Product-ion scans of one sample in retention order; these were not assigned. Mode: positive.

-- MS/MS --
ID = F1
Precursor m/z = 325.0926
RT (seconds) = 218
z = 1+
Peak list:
97.0291  0.021 | 135.0442  0.024 | 145.0284  0.045 | 163.0391  0.995 | 187.0057  0.028 | 225.0207  0.037 | 243.0312  0.111 | 261.0421  1.000 | 279.0533  0.032 | 284.0575  0.122
325.0918  0.051

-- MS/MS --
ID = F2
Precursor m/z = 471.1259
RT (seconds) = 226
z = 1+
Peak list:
147.0440  0.045 | 163.0389  0.055 | 185.0417  0.080 | 186.9719  0.016 | 207.0261  0.021 | 237.9201  0.014 | 241.8886  0.017 | 281.0471  0.018 | 299.0578  0.031 | 309.0731  0.134
310.1013  0.015 | 351.0681  0.113 | 369.0778  0.016 | 471.1264  1.000

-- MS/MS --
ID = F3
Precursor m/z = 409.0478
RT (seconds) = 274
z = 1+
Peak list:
226.9640  0.172 | 244.9748  0.074 | 326.9950  0.163 | 345.0060  1.000 | 363.0165  0.548 | 368.0219  0.991 | 386.0327  0.080 | 409.0486  0.037

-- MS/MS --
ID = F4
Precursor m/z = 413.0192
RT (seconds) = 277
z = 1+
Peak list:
226.0624  0.326 | 237.9564  0.116 | 259.0600  0.165 | 281.9982  0.099 | 300.0085  0.490 | 325.9879  0.095 | 328.0033  0.346 | 341.9810  0.152 | 342.9901  0.193 | 343.9980  0.182
362.0076  0.202 | 371.9916  0.776 | 390.0031  1.000 | 413.0229  0.130

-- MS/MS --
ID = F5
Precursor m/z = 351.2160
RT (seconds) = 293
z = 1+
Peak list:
109.1016  0.097 | 137.0963  0.071 | 173.1326  0.128 | 199.1485  0.134 | 201.1272  0.129 | 217.1587  0.111 | 241.1951  0.086 | 251.1802  0.074 | 259.2061  0.122 | 269.1901  0.231
287.2006  0.339 | 315.1951  0.150 | 333.2058  0.227 | 351.2146  1.000

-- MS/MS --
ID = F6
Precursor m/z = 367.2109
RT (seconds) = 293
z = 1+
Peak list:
93.0706  0.149 | 107.0860  0.834 | 121.1017  0.207 | 149.0963  0.800 | 155.1068  0.196 | 167.1069  0.774 | 189.1641  0.182 | 275.2006  0.166 | 285.1856  0.197 | 303.1949  0.596
321.2070  0.260 | 335.0915  0.539 | 349.2008  0.381 | 367.2091  1.000

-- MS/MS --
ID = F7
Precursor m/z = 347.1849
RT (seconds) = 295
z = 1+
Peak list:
167.0707  0.053 | 177.0550  0.091 | 179.0704  0.039 | 201.0911  0.169 | 219.1016  0.199 | 227.1064  0.039 | 241.1590  0.040 | 255.1743  0.060 | 269.1911  0.062 | 283.1700  0.141
301.1800  0.190 | 305.1379  0.150 | 329.1749  0.647 | 347.1835  1.000

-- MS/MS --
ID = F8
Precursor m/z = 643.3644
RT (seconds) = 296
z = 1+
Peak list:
121.0288  0.030 | 159.0809  0.021 | 167.0705  0.063 | 181.0503  0.048 | 185.0964  0.422 | 191.0705  0.049 | 195.1373  0.027 | 197.0958  0.026 | 203.1065  0.111 | 267.1745  0.094
303.1952  0.022 | 313.1799  1.000 | 331.1902  0.235 | 417.1545  0.033

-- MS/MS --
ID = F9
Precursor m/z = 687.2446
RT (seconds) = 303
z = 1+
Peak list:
121.0289  0.222 | 131.0493  0.086 | 137.0596  0.092 | 167.0705  0.260 | 191.0703  0.251 | 276.0782  0.103 | 289.0862  0.277 | 291.1018  0.116 | 319.0969  0.637 | 320.1050  0.149
321.1120  0.385 | 323.1287  0.150 | 351.1230  1.000 | 353.1377  0.150

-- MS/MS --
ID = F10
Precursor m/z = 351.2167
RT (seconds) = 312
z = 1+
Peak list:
107.0860  0.174 | 159.1172  0.140 | 167.1069  0.229 | 173.1328  0.367 | 233.1537  0.215 | 241.1953  0.156 | 243.2114  0.243 | 259.2058  0.197 | 269.1902  0.196 | 287.2008  0.608
305.2118  0.203 | 319.0966  0.232 | 333.2062  1.000 | 351.2134  0.767

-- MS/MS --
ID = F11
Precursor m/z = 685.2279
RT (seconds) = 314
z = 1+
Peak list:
121.0285  0.036 | 147.0442  0.031 | 177.0550  0.050 | 247.0752  0.031 | 261.0914  0.062 | 278.0932  0.039 | 289.0855  0.141 | 292.0737  0.030 | 307.0966  0.133 | 317.0815  0.089
335.0916  1.000 | 336.0984  0.037 | 351.1227  0.030 | 367.1179  0.410

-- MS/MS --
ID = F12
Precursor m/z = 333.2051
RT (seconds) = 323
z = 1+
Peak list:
81.0706  0.044 | 95.0861  0.059 | 109.1016  0.044 | 137.0599  0.044 | 145.1016  0.045 | 167.0706  0.043 | 193.1227  0.042 | 199.1485  0.056 | 241.1950  0.050 | 251.1797  0.043
269.1902  0.180 | 287.2007  0.193 | 315.1953  0.109 | 333.2043  1.000

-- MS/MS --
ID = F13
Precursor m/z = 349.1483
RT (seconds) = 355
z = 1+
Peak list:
99.0811  0.085 | 218.1082  0.102 | 234.1404  0.126 | 237.1638  0.149 | 252.1866  0.092 | 291.0836  0.100 | 306.0335  0.137 | 306.1066  0.537 | 308.1223  1.000 | 312.0811  0.086
320.0498  0.078 | 322.0649  0.183 | 322.1015  0.204 | 340.1125  0.558

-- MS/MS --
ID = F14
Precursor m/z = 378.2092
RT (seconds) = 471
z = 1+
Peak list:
114.0692  0.040 | 188.8470  0.045 | 236.7822  0.043 | 238.2568  0.042 | 331.1377  0.064 | 333.1520  0.098 | 335.1676  0.481 | 337.1253  0.051 | 337.1835  1.000 | 353.1747  0.048
355.1932  0.829 | 378.2113  0.196

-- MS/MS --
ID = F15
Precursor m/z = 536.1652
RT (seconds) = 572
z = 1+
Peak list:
91.0579  0.082 | 149.0450  0.187 | 167.0556  0.241 | 221.0852  0.039 | 223.0636  0.047 | 225.0435  0.037 | 239.0951  0.073 | 281.0508  0.157 | 283.0306  0.063 | 299.0619  1.000
344.9769  0.133 | 359.0294  0.088 | 415.0367  0.105 | 503.1092  0.038

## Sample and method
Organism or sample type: Mus musculus
Instrument: Q Exactive
Method: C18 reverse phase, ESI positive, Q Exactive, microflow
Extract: methanol-water (4:1)
Material: feces
Project: 09182020 Mouse diet study microflow
Tags: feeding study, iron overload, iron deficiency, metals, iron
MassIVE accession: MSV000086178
